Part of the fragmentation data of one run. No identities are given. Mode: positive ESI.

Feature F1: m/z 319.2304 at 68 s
mz <- c(134.9716, 162.9723, 163.0179, 163.9771, 164.9670, 165.9597, 174.0307, 180.9830, 182.9808, 187.0171, 240.9858, 242.9832, 243.9643, 258.9350, 258.9947, 259.9962, 266.0451, 317.2135)
y <- c(5, 100, 5, 5, 5, 7, 5, 26, 11, 7, 51, 11, 7, 6, 9, 5, 5, 5)

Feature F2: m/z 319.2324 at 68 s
mz <- c(146.0054, 148.9736, 162.9720, 163.9797, 164.9702, 168.9304, 180.9860, 181.9889, 197.9874, 198.9885, 212.9399, 220.9604, 240.9866, 242.9824, 259.0074, 282.8695, 285.9070, 299.1620)
y <- c(6, 7, 100, 6, 12, 5, 49, 6, 7, 5, 6, 7, 59, 14, 6, 6, 7, 6)

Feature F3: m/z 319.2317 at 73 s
mz <- c(131.9619, 147.0872, 162.9723, 163.9730, 164.9674, 167.9978, 180.9829, 182.9864, 188.9794, 195.0383, 222.0208, 238.8805, 239.9584, 240.9867, 241.9921, 242.9807, 258.9997, 282.0065)
y <- c(9, 8, 100, 10, 7, 9, 52, 9, 9, 10, 7, 7, 8, 80, 9, 19, 10, 8)

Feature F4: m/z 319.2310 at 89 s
mz <- c(97.9919, 136.9978, 162.9714, 163.9762, 180.9812, 204.0088, 213.9719, 239.1171, 240.9880, 241.2207, 241.9908, 242.1025, 242.9114, 242.9882, 272.0682, 275.0705, 275.8765, 317.1987)
y <- c(11, 9, 100, 16, 43, 8, 9, 11, 89, 11, 12, 8, 9, 13, 11, 12, 8, 8)

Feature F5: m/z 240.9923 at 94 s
mz <- c(113.0590, 134.9787, 147.9454, 160.9406, 162.9729, 163.9797, 164.9682, 165.9660, 180.9833, 181.9593, 200.0086, 202.0692, 204.0039, 208.9277, 215.9243, 222.9737, 238.9143, 239.1174)
y <- c(7, 8, 6, 9, 100, 7, 14, 8, 48, 7, 8, 7, 11, 9, 10, 7, 9, 6)

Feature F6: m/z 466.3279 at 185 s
mz <- c(161.1293, 199.1445, 209.1348, 214.1673, 230.1626, 237.1591, 243.1690, 319.2422, 337.2522, 338.2538, 412.2841, 413.2865, 414.2899, 430.2946, 431.2970, 432.2990, 448.3037, 449.3097)
y <- c(7, 9, 8, 6, 5, 6, 6, 10, 25, 9, 100, 26, 10, 72, 30, 6, 20, 9)

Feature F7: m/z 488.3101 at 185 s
mz <- c(118.0717, 140.1466, 172.9846, 174.0306, 216.9196, 226.9558, 248.1477, 251.1193, 263.1235, 342.6561, 366.1419, 413.2690, 414.2737, 425.2666, 439.1275, 444.9902, 470.2844, 471.2856)
y <- c(30, 30, 31, 36, 31, 31, 33, 31, 46, 34, 30, 100, 57, 35, 31, 39, 94, 39)

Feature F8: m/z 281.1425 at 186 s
mz <- c(124.0054, 134.9762, 161.0563, 161.9950, 163.1065, 173.0448, 174.9508, 193.0806, 202.0970, 222.0442, 234.0354, 240.9858, 247.2361, 249.1111, 261.9445, 279.0742, 279.1557, 279.1956)
y <- c(67, 54, 57, 57, 63, 53, 62, 100, 60, 53, 75, 52, 57, 60, 66, 52, 61, 49)

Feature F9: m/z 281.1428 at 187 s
mz <- c(154.0495, 154.9574, 155.0293, 167.0368, 183.1397, 185.0110, 193.0817, 216.8962, 223.0923, 224.1193, 233.1217, 239.0156, 239.0926, 239.1572, 251.0847, 263.1152, 279.1491, 279.2556)
y <- c(56, 66, 60, 66, 67, 63, 67, 52, 78, 60, 71, 76, 74, 52, 52, 54, 100, 62)

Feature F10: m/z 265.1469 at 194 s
mz <- c(95.0821, 113.1331, 121.0665, 133.9746, 134.9393, 134.9763, 149.0222, 173.0057, 173.0947, 175.0984, 190.1302, 204.9508, 207.0877, 244.9664, 248.1353, 250.0421, 263.1247, 263.1993)
y <- c(84, 70, 85, 74, 74, 83, 74, 83, 63, 75, 68, 84, 70, 67, 70, 70, 100, 74)

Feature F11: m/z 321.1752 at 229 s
mz <- c(147.9478, 151.0921, 155.0690, 162.9708, 168.0956, 181.0935, 187.0634, 204.0031, 205.1189, 208.0712, 217.0957, 233.0741, 240.9818, 263.1670, 267.2087, 275.2193, 295.0382, 319.2219)
y <- c(31, 27, 28, 58, 39, 32, 28, 36, 35, 29, 28, 27, 30, 32, 29, 34, 28, 100)

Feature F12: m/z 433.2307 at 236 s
mz <- c(105.0685, 133.0780, 149.0201, 160.0609, 174.1021, 243.0983, 279.1123, 290.1331, 301.1946, 307.1431, 316.1199, 323.2155, 330.1439, 357.2296, 387.1708, 399.2143, 427.2403, 431.2773)
y <- c(62, 65, 56, 65, 70, 54, 100, 58, 56, 75, 58, 68, 58, 55, 55, 54, 66, 59)

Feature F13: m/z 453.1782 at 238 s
mz <- c(191.1059, 197.0477, 201.0463, 229.0690, 252.1017, 262.7704, 285.1472, 288.2003, 300.2890, 309.9116, 315.1508, 319.1552, 351.1346, 369.0581, 389.1849, 390.8869, 433.8766, 451.4170)
y <- c(69, 56, 55, 71, 68, 61, 55, 59, 83, 57, 62, 62, 55, 55, 100, 60, 61, 60)

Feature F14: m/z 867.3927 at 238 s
mz <- c(96.0493, 203.0975, 263.0866, 290.1532, 438.1927, 446.9751, 453.1675, 454.1675, 455.1650, 484.0485, 488.0854, 556.7213, 677.7520, 743.2271, 771.9811, 776.5223, 807.4506, 818.8584)
y <- c(9, 8, 8, 9, 9, 10, 100, 28, 28, 8, 8, 8, 10, 8, 8, 8, 9, 9)

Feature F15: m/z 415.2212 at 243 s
mz <- c(107.0835, 117.0556, 119.0847, 120.0886, 121.0908, 133.0622, 135.0795, 147.0673, 153.0534, 233.1070, 234.1183, 247.0678, 275.1241, 281.1377, 295.1182, 355.1517, 371.1782, 413.2567)
y <- c(13, 7, 100, 17, 11, 10, 30, 6, 7, 10, 19, 6, 9, 8, 6, 8, 16, 8)

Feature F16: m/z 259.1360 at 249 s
mz <- c(95.0880, 101.9459, 137.0236, 145.1001, 158.9646, 173.1026, 179.9593, 186.0902, 193.1306, 197.9739, 198.9246, 203.9122, 205.0734, 216.0414, 221.1142, 225.1008, 257.0714, 257.2396)
y <- c(56, 58, 66, 61, 69, 50, 62, 65, 58, 67, 100, 50, 66, 58, 77, 76, 55, 55)

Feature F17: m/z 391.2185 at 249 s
mz <- c(120.0547, 135.0809, 149.0236, 162.0662, 190.0598, 191.0678, 192.0739, 194.1554, 207.1021, 218.1293, 245.1146, 247.1276, 266.1362, 279.1360, 303.1190, 313.1327, 343.1558, 389.2395)
y <- c(9, 8, 9, 9, 8, 100, 20, 10, 8, 13, 28, 19, 10, 8, 32, 10, 9, 8)

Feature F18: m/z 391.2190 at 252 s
mz <- c(151.0356, 151.0677, 162.0332, 187.0580, 190.0946, 191.0661, 192.0693, 199.0759, 245.1161, 285.1135, 287.1607, 288.1648, 303.1204, 304.1214, 333.1553, 343.1525, 355.1925, 358.1984)
y <- c(28, 19, 13, 12, 22, 80, 27, 13, 47, 21, 18, 24, 100, 15, 15, 18, 16, 15)

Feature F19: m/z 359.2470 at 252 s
mz <- c(140.9632, 146.0645, 147.0800, 157.1031, 162.0636, 169.0960, 177.0899, 205.0221, 208.1287, 214.9165, 219.0945, 237.1303, 267.2218, 278.9898, 282.1870, 284.0591, 336.2358, 357.2028)
y <- c(42, 42, 52, 43, 42, 45, 47, 50, 43, 45, 45, 48, 47, 50, 47, 43, 43, 100)

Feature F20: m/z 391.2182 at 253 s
mz <- c(145.1017, 151.0355, 179.0338, 191.0657, 192.0694, 209.0455, 209.1129, 229.1168, 231.0982, 245.1107, 247.1291, 285.1079, 287.1575, 288.1638, 303.1191, 304.1175, 343.1418, 357.2005)
y <- c(8, 22, 8, 100, 9, 8, 9, 9, 10, 14, 19, 19, 15, 26, 60, 10, 13, 24)

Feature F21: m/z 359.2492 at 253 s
mz <- c(131.0534, 143.0705, 147.0943, 148.9978, 157.0181, 159.0799, 166.0736, 167.0857, 180.9832, 184.0080, 195.1021, 209.0916, 236.9002, 290.9567, 336.1552, 343.2349, 345.0626, 357.2067)
y <- c(46, 39, 48, 40, 40, 49, 53, 43, 43, 41, 39, 39, 40, 40, 43, 50, 39, 100)

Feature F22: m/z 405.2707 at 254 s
mz <- c(149.0951, 165.0698, 167.0653, 273.0675, 285.1436, 319.0936, 323.8736, 324.9204, 329.2470, 329.8107, 337.8837, 338.8686, 341.2285, 346.1581, 347.0882, 351.3916, 371.2097, 403.2471)
y <- c(35, 37, 31, 37, 37, 44, 39, 36, 56, 35, 31, 33, 46, 37, 45, 35, 33, 100)

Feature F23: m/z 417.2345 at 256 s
mz <- c(179.0662, 216.1116, 217.1166, 233.1151, 234.1199, 235.1223, 259.1228, 275.1256, 293.1323, 330.1786, 343.1890, 362.1706, 363.1668, 371.1796, 372.1832, 373.1761, 399.2172, 415.2052)
y <- c(18, 15, 15, 54, 83, 18, 13, 22, 14, 100, 16, 30, 13, 90, 19, 12, 17, 15)

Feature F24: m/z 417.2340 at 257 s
mz <- c(119.0834, 167.0653, 178.0941, 233.1143, 234.1203, 242.1307, 275.1266, 290.1541, 293.1372, 330.1785, 343.1843, 362.1754, 370.1731, 371.1826, 372.1862, 373.1867, 399.2126, 415.2517)
y <- c(14, 13, 14, 11, 29, 10, 22, 17, 25, 16, 17, 12, 11, 100, 23, 17, 22, 20)

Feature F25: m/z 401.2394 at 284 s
mz <- c(141.0363, 164.0789, 169.1010, 175.0720, 185.1263, 189.0421, 287.0150, 301.2065, 313.2204, 321.1260, 323.1093, 329.1600, 338.9122, 346.2392, 395.1673, 398.1680, 399.2145, 399.3056)
y <- c(49, 44, 38, 40, 52, 42, 40, 43, 41, 52, 40, 47, 43, 52, 49, 39, 100, 85)

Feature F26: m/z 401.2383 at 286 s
mz <- c(134.0530, 149.0805, 160.0883, 181.0958, 199.0698, 241.0819, 243.1320, 247.1237, 289.9088, 311.1564, 314.1760, 320.2339, 343.2278, 357.1757, 361.0644, 363.2043, 399.2151, 399.3000)
y <- c(36, 29, 29, 27, 27, 28, 29, 29, 36, 29, 28, 31, 30, 30, 28, 35, 100, 35)

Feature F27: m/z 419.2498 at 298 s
mz <- c(106.0746, 138.0695, 169.0911, 177.0857, 178.0913, 192.1116, 203.1146, 206.1268, 215.1000, 234.1247, 237.1337, 245.1102, 266.1107, 307.1639, 331.1478, 332.1525, 333.1776, 417.2229)
y <- c(55, 59, 44, 60, 67, 45, 51, 48, 48, 100, 47, 47, 44, 55, 94, 73, 45, 98)

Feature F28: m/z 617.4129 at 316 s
mz <- c(156.1094, 171.0715, 187.0718, 188.0777, 215.0539, 227.1032, 235.0394, 256.0801, 259.1340, 310.2130, 323.1579, 331.1834, 331.2366, 332.1901, 333.1957, 364.1992, 371.2408, 539.2039)
y <- c(10, 11, 10, 22, 18, 10, 11, 10, 11, 13, 10, 100, 10, 17, 17, 11, 10, 12)

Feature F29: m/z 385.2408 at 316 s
mz <- c(91.0541, 105.0704, 133.0847, 142.0145, 149.0902, 207.1022, 222.1188, 243.0981, 257.0716, 260.1314, 261.1404, 291.1983, 305.1578, 307.1847, 309.2036, 310.2054, 363.0150, 385.2380)
y <- c(8, 7, 7, 10, 12, 7, 7, 8, 7, 8, 8, 12, 7, 7, 100, 21, 7, 26)

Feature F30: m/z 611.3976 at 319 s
mz <- c(181.0536, 211.0618, 212.0697, 217.0739, 225.0752, 229.0723, 230.0761, 243.0886, 247.0829, 307.1567, 308.1617, 325.1662, 326.1688, 343.1780, 344.1857, 361.1884, 383.1736, 479.2640)
y <- c(9, 65, 9, 6, 7, 100, 13, 9, 33, 43, 9, 63, 19, 46, 11, 12, 20, 22)

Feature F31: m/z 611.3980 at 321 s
mz <- c(181.0498, 211.0625, 212.0653, 225.0762, 229.0728, 247.0848, 307.1561, 308.1606, 325.1653, 326.1722, 331.1881, 341.1579, 343.1770, 344.1841, 348.1813, 383.1689, 479.2669, 575.3635)
y <- c(11, 71, 11, 18, 85, 43, 73, 16, 100, 36, 15, 11, 77, 10, 20, 11, 17, 12)

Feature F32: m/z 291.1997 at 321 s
mz <- c(133.0318, 142.1187, 167.0678, 175.1274, 181.0824, 199.0614, 201.1645, 205.1617, 213.0639, 216.2080, 229.0755, 234.0843, 247.0850, 251.1984, 257.1926, 275.2061, 289.0757, 289.1978)
y <- c(62, 71, 65, 56, 61, 85, 58, 64, 62, 56, 63, 62, 89, 55, 57, 60, 100, 65)

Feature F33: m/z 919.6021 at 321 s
mz <- c(212.0317, 307.1582, 308.1527, 313.1735, 325.1619, 331.1541, 347.1494, 405.1518, 501.2470, 519.2559, 597.3328, 611.3914, 617.3353, 633.3586, 634.3766, 635.3749, 639.3708, 639.3777)
y <- c(24, 24, 28, 23, 54, 28, 26, 100, 45, 32, 25, 27, 26, 69, 45, 25, 30, 46)

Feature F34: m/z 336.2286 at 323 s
mz <- c(142.1475, 164.0667, 172.9328, 173.0872, 178.0929, 193.1006, 197.1373, 207.0910, 254.0401, 254.0648, 257.8480, 258.2764, 268.8712, 275.1605, 276.1519, 323.2263, 325.1776, 333.2141)
y <- c(60, 100, 80, 77, 66, 82, 80, 75, 74, 82, 69, 74, 66, 89, 77, 86, 82, 99)

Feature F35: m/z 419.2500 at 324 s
mz <- c(135.0788, 152.0578, 179.0670, 182.0912, 192.1089, 207.0950, 216.1144, 233.1141, 234.1197, 246.1566, 263.1239, 287.1633, 291.1262, 309.2036, 319.1476, 331.1476, 334.1665, 402.2336)
y <- c(14, 10, 29, 10, 14, 11, 11, 24, 100, 32, 14, 11, 10, 42, 13, 20, 11, 10)

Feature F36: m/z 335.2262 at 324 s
mz <- c(125.0897, 137.0261, 157.0859, 183.0970, 185.0250, 204.1087, 207.0972, 209.0518, 211.0549, 229.0752, 247.0831, 287.1561, 288.1633, 289.0898, 289.2286, 328.1542, 333.2041, 333.2394)
y <- c(56, 61, 49, 41, 46, 42, 90, 45, 67, 50, 50, 57, 85, 52, 49, 75, 100, 43)

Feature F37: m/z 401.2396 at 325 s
mz <- c(161.0846, 175.0738, 177.0880, 178.0943, 179.0660, 227.1392, 229.0732, 247.1320, 259.1289, 260.1373, 277.1400, 314.1837, 315.1862, 331.1836, 332.1891, 355.1862, 356.1875, 383.2152)
y <- c(13, 11, 53, 65, 11, 19, 10, 11, 18, 23, 17, 76, 19, 26, 24, 100, 24, 24)

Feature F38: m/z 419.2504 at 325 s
mz <- c(167.0688, 171.1016, 179.0698, 191.1003, 207.0975, 229.0742, 233.1139, 234.1225, 236.1393, 246.1595, 251.1292, 262.1511, 292.1601, 307.1455, 309.2044, 331.1505, 405.2955, 417.2198)
y <- c(23, 22, 100, 22, 28, 24, 51, 65, 28, 75, 24, 22, 23, 29, 93, 26, 29, 35)

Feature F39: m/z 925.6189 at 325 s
mz <- c(161.0566, 217.0819, 229.0790, 307.1576, 313.1755, 329.1628, 331.1831, 343.1886, 349.1564, 353.1644, 355.1855, 357.1444, 479.2641, 541.2592, 639.3788, 640.3815, 922.0098, 923.0114)
y <- c(12, 23, 28, 17, 25, 12, 30, 13, 12, 32, 18, 18, 15, 14, 100, 26, 49, 15)

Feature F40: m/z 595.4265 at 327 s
mz <- c(149.0913, 207.0978, 208.1025, 291.1894, 309.2029, 310.2047, 325.1685)
y <- c(4, 53, 6, 3, 100, 16, 5)

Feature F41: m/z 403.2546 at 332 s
mz <- c(121.0271, 145.1001, 165.0621, 178.0912, 211.0620, 229.1321, 248.1354, 274.1587, 275.1270, 281.1848, 314.1783, 315.1593, 316.1582, 345.0148, 351.0410, 355.1898, 383.2150, 401.2289)
y <- c(16, 11, 11, 24, 18, 11, 11, 24, 11, 11, 21, 16, 11, 12, 14, 48, 13, 100)

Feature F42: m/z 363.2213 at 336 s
mz <- c(105.0664, 111.0445, 119.0864, 137.0907, 145.0980, 161.1253, 165.0880, 167.0013, 174.0574, 185.0967, 195.1109, 205.1023, 212.1481, 219.1008, 295.1620, 297.1842, 299.2122, 361.2348)
y <- c(50, 50, 87, 47, 51, 47, 50, 49, 50, 48, 55, 53, 50, 52, 53, 78, 50, 100)

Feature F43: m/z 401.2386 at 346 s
mz <- c(139.0347, 167.0676, 180.0723, 219.0983, 227.1452, 233.1173, 247.1284, 269.1527, 271.1570, 275.1205, 281.9666, 314.1928, 315.1571, 316.1577, 355.1848, 357.1967, 360.3730, 399.2125)
y <- c(9, 13, 13, 14, 13, 9, 14, 12, 11, 14, 9, 14, 100, 28, 16, 12, 9, 26)

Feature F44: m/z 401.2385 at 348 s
mz <- c(148.0513, 157.0659, 219.1003, 220.0946, 232.1104, 259.1328, 263.1495, 269.1477, 285.1414, 302.1682, 315.1555, 316.1570, 331.1862, 355.1862, 361.1746, 383.2161, 384.2238, 399.2116)
y <- c(7, 8, 9, 12, 12, 16, 9, 10, 12, 8, 100, 15, 10, 14, 8, 17, 9, 19)

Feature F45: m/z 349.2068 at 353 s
mz <- c(139.1189, 163.9134, 171.0348, 179.1431, 187.0416, 190.0917, 191.1304, 204.1111, 209.1262, 215.1762, 229.1470, 232.1394, 274.1966, 279.1592, 319.0951, 333.2423, 347.2120, 347.2623)
y <- c(44, 55, 42, 44, 48, 42, 42, 44, 43, 42, 50, 50, 49, 89, 45, 54, 100, 52)

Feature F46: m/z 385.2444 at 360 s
mz <- c(135.0781, 173.1444, 200.1073, 225.0589, 241.0910, 276.1743, 292.1191, 293.1711, 294.2012, 298.1093, 304.2923, 307.9731, 309.2003, 334.0312, 363.1890, 371.2594, 383.2178, 383.2741)
y <- c(36, 41, 44, 44, 36, 42, 37, 39, 44, 45, 50, 48, 48, 36, 37, 39, 100, 40)

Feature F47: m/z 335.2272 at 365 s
mz <- c(127.0786, 165.0495, 175.1065, 191.0618, 192.1077, 195.0986, 207.0977, 208.1009, 219.1346, 220.1358, 247.1304, 248.1350, 275.2008, 276.2263, 288.1516, 294.2338, 317.2052, 318.2189)
y <- c(7, 7, 8, 7, 14, 10, 77, 17, 8, 8, 100, 12, 8, 11, 7, 10, 33, 8)

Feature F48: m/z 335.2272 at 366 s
mz <- c(135.0737, 149.0953, 175.1098, 192.1134, 193.1179, 195.0978, 206.0924, 207.0985, 208.1035, 214.9897, 219.0388, 247.1306, 278.2127, 294.2392, 299.2011, 317.2070, 318.2073, 333.1694)
y <- c(6, 5, 11, 6, 5, 11, 6, 100, 13, 5, 5, 33, 4, 5, 6, 7, 8, 7)

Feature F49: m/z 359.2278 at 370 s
mz <- c(135.0741, 153.0546, 176.0772, 189.0880, 190.0911, 193.0847, 229.1144, 230.1268, 231.1296, 239.0131, 243.1417, 247.1285, 266.1625, 271.1292, 272.1320, 313.1788, 341.2101, 357.1936)
y <- c(7, 6, 5, 37, 5, 7, 11, 100, 12, 4, 4, 12, 4, 25, 13, 4, 7, 8)

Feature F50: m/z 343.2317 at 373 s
mz <- c(109.1052, 115.0359, 131.0849, 143.0670, 144.0832, 157.1058, 161.0989, 163.0713, 174.0889, 177.0902, 188.1323, 224.0929, 286.9179, 299.2067, 323.2010, 325.2172, 326.2151, 341.2083)
y <- c(22, 22, 21, 23, 20, 21, 21, 20, 22, 21, 22, 25, 21, 40, 23, 100, 49, 74)

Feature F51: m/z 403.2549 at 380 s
mz <- c(178.0969, 179.0658, 180.0708, 181.0859, 191.1034, 192.1113, 231.1350, 247.1312, 259.1320, 260.1295, 275.1264, 276.1638, 277.1710, 315.1558, 385.2342, 386.2422, 401.2257, 401.2762)
y <- c(56, 100, 34, 44, 37, 33, 32, 53, 92, 31, 50, 49, 34, 70, 32, 62, 46, 33)

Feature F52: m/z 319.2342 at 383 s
mz <- c(117.0661, 137.0589, 139.1085, 143.0835, 146.1022, 149.0962, 151.1074, 161.0957, 173.1287, 177.1635, 185.0923, 187.1433, 217.1557, 257.1854, 301.2137, 303.2250, 317.1710, 317.2089)
y <- c(48, 27, 53, 43, 26, 32, 25, 67, 24, 34, 24, 26, 33, 33, 100, 24, 26, 25)

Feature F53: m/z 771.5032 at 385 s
mz <- c(133.0250, 165.1544, 187.1072, 260.1989, 291.1542, 299.1278, 304.1677, 308.2495, 321.1396, 370.1754, 385.1980, 385.2449, 386.2461, 389.2595, 399.1702, 555.3602, 632.2358, 688.8701)
y <- c(51, 48, 52, 57, 55, 50, 100, 57, 48, 48, 55, 65, 49, 48, 53, 48, 62, 50)

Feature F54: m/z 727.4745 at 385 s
mz <- c(155.0843, 227.1542, 253.0823, 262.1835, 323.1186, 363.2527, 375.1896, 381.1462, 385.2336, 387.2433, 391.2254, 398.2164, 434.0756, 436.2096, 453.9789, 457.1693, 471.1564, 638.7383)
y <- c(40, 44, 43, 43, 36, 63, 41, 37, 100, 41, 39, 36, 43, 38, 43, 38, 43, 37)

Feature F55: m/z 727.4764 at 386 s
mz <- c(147.0825, 207.0993, 239.0990, 287.1570, 288.1326, 319.2163, 347.1912, 349.2014, 356.2211, 359.2100, 361.1970, 361.2321, 363.2212, 385.2364, 389.2281, 419.2471, 425.2180, 455.3283)
y <- c(38, 37, 32, 33, 37, 30, 39, 54, 32, 33, 45, 100, 32, 45, 33, 36, 34, 38)

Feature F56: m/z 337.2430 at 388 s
mz <- c(133.1054, 139.0722, 148.0858, 149.0931, 150.0946, 194.1277, 209.1137, 223.1311, 261.2234, 275.1239, 282.1839, 283.1711, 292.2348, 301.2174, 303.2270, 319.2278, 320.2253, 335.2159)
y <- c(7, 10, 11, 100, 8, 27, 15, 7, 8, 8, 6, 7, 13, 7, 8, 17, 16, 8)

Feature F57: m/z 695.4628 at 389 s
mz <- c(191.0679, 203.1003, 215.1419, 259.0892, 335.1736, 341.2113, 342.2134, 343.2208, 359.2191, 360.2199, 361.2334, 363.1838, 381.1959, 382.2019, 385.2365, 523.2952, 653.1497, 693.3814)
y <- c(17, 9, 14, 8, 8, 22, 11, 8, 100, 24, 20, 8, 16, 8, 17, 10, 9, 10)

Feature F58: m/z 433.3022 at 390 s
mz <- c(149.1097, 203.0888, 227.0340, 235.1332, 240.0416, 258.1083, 265.0885, 268.0684, 275.1131, 307.1739, 323.1469, 335.1952, 337.2355, 341.2084, 347.1809, 359.2126, 391.2919, 417.2646)
y <- c(16, 17, 15, 13, 16, 19, 14, 17, 15, 13, 14, 19, 100, 24, 16, 16, 13, 17)

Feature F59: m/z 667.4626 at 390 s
mz <- c(227.0910, 239.0947, 240.0956, 257.1045, 258.1065, 275.1160, 329.2109, 335.1889, 353.1991, 354.1976, 357.1736, 359.2212, 371.2082, 372.2109, 385.2388, 439.2377, 440.2366, 535.3362)
y <- c(14, 51, 22, 100, 22, 50, 14, 33, 78, 17, 19, 14, 19, 14, 16, 20, 17, 22)

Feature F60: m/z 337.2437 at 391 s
mz <- c(148.0854, 149.0925, 150.0954, 167.1045, 194.1260, 195.1305, 209.1149, 223.1306, 235.1308, 236.1349, 261.2133, 263.1592, 279.2306, 292.2370, 296.2569, 319.2234, 320.2319, 335.1882)
y <- c(5, 100, 7, 9, 20, 8, 5, 23, 86, 11, 6, 5, 5, 4, 11, 30, 14, 11)

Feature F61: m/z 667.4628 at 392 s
mz <- c(165.1236, 205.1590, 227.0940, 239.0942, 257.1053, 258.1049, 275.1142, 298.1422, 335.1885, 353.1997, 354.2025, 357.1694, 371.2111, 373.2116, 385.2244, 439.2450, 535.3274, 557.3020)
y <- c(14, 9, 9, 32, 100, 26, 19, 10, 51, 53, 19, 17, 29, 12, 11, 19, 17, 11)

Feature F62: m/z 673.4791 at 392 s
mz <- c(131.0102, 159.0406, 165.0519, 173.0518, 191.0660, 192.0692, 231.0946, 235.1288, 245.1084, 257.1098, 337.2344, 338.2340, 341.2102, 357.1765, 359.2172, 360.2222, 361.2320, 362.2344)
y <- c(5, 5, 5, 4, 67, 11, 7, 7, 6, 8, 30, 5, 14, 8, 100, 24, 43, 8)

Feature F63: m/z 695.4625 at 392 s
mz <- c(93.0707, 183.0322, 191.0653, 192.0740, 213.0580, 245.1102, 271.1291, 341.1984, 359.2184, 360.2210, 361.1931, 361.2309, 363.2424, 375.1971, 381.1995, 382.1933, 385.2328, 386.2367)
y <- c(13, 14, 53, 16, 16, 18, 18, 22, 100, 38, 14, 96, 15, 14, 48, 20, 78, 25)

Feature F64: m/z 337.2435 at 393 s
mz <- c(149.0926, 194.1280, 223.1286, 235.1306, 236.1344, 278.2455, 319.2242)
y <- c(14, 5, 4, 100, 12, 3, 8)

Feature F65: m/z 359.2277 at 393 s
mz <- c(110.0573, 149.0594, 187.0681, 189.1273, 191.0675, 192.0691, 217.0777, 231.0935, 232.1440, 239.0933, 245.1093, 257.1110, 263.1216, 273.1468, 301.2218, 335.1838, 341.2022, 357.2008)
y <- c(6, 7, 10, 8, 100, 8, 6, 13, 16, 7, 17, 19, 6, 8, 7, 9, 21, 18)

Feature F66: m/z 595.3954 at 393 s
mz <- c(107.0484, 135.1153, 171.0663, 203.1288, 233.2021, 245.1101, 257.1108, 258.0140, 271.2127, 279.2295, 311.9824, 345.1742, 366.1314, 372.2079, 385.2337, 497.2656, 522.9630, 592.4171)
y <- c(87, 87, 87, 90, 88, 93, 95, 100, 78, 83, 87, 95, 90, 88, 80, 85, 90, 82)

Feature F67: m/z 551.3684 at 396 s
mz <- c(135.0874, 139.0791, 155.0636, 180.0956, 181.1093, 215.0829, 235.0721, 259.1179, 265.1599, 271.1371, 279.2259, 362.6660, 373.0643, 393.1841, 441.1804, 465.2530, 515.9992, 549.2859)
y <- c(43, 46, 41, 52, 56, 47, 45, 46, 51, 50, 50, 46, 43, 53, 42, 100, 46, 44)

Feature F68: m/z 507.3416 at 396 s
mz <- c(141.1311, 142.0652, 144.0353, 147.1090, 159.0751, 167.9721, 201.1139, 223.1225, 227.1240, 245.1192, 302.1126, 337.2366, 341.1919, 354.2105, 371.2060, 377.2083, 421.2141, 449.8069)
y <- c(64, 71, 69, 69, 72, 72, 69, 72, 79, 100, 64, 73, 71, 65, 67, 63, 65, 64)

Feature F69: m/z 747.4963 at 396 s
mz <- c(383.2121, 385.2343, 386.2388, 387.2480, 388.2537)
y <- c(3, 100, 18, 34, 10)

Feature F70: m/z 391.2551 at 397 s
mz <- c(165.1262, 203.0634, 211.0622, 219.0976, 223.0839, 229.0733, 247.0771, 265.1767, 275.1107, 332.1465, 353.2027, 363.2540, 369.1593, 373.2357, 374.2363, 387.2488, 388.2532, 389.2625)
y <- c(11, 11, 19, 11, 11, 22, 12, 20, 16, 12, 21, 11, 11, 22, 15, 65, 68, 100)

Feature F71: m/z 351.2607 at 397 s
mz <- c(109.0968, 121.0648, 137.0586, 173.0137, 177.0371, 181.0149, 205.1539, 247.0816, 275.1470, 276.1747, 277.2198, 287.1953, 305.2109, 306.2157, 323.2498, 324.2553, 333.2383, 349.2404)
y <- c(24, 20, 22, 22, 24, 20, 20, 22, 21, 21, 35, 25, 100, 40, 80, 27, 24, 23)

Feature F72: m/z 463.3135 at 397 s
mz <- c(91.0484, 95.0861, 161.1355, 168.0754, 194.1445, 213.1144, 225.0741, 239.1176, 279.0498, 297.1689, 320.1025, 337.2415, 339.3087, 378.3846, 383.1538, 417.9198, 433.1555, 445.3746)
y <- c(52, 64, 46, 46, 53, 55, 61, 58, 100, 57, 55, 59, 49, 54, 52, 47, 54, 59)

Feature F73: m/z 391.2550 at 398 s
mz <- c(133.0861, 149.0284, 151.0214, 193.1226, 211.0644, 229.0718, 305.1686, 321.1361, 347.2147, 347.2459, 351.1547, 353.1985, 369.1814, 371.2031, 388.2600, 389.1992, 389.2646, 389.3208)
y <- c(7, 17, 8, 7, 24, 11, 16, 7, 7, 9, 10, 10, 9, 10, 23, 13, 100, 7)

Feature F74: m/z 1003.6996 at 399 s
mz <- c(211.0627, 229.0733, 247.0802, 335.1898, 353.2018, 354.2012, 357.1738, 359.2157, 375.1822, 383.1713, 529.2850, 667.4489, 668.4483, 671.4146, 672.4244, 689.4212, 690.4374, 695.4421)
y <- c(38, 49, 24, 56, 47, 25, 29, 30, 30, 25, 21, 100, 62, 24, 21, 43, 24, 30)

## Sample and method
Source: Cyanobacteria
MS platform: maXis
Study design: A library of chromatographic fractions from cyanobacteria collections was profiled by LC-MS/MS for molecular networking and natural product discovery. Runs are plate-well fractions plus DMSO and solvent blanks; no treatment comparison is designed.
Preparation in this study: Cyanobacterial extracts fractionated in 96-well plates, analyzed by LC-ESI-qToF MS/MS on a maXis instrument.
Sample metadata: method: LC-ESI-qToF MS/MS, maXis
Dataset: Cyanobacteria
Accession: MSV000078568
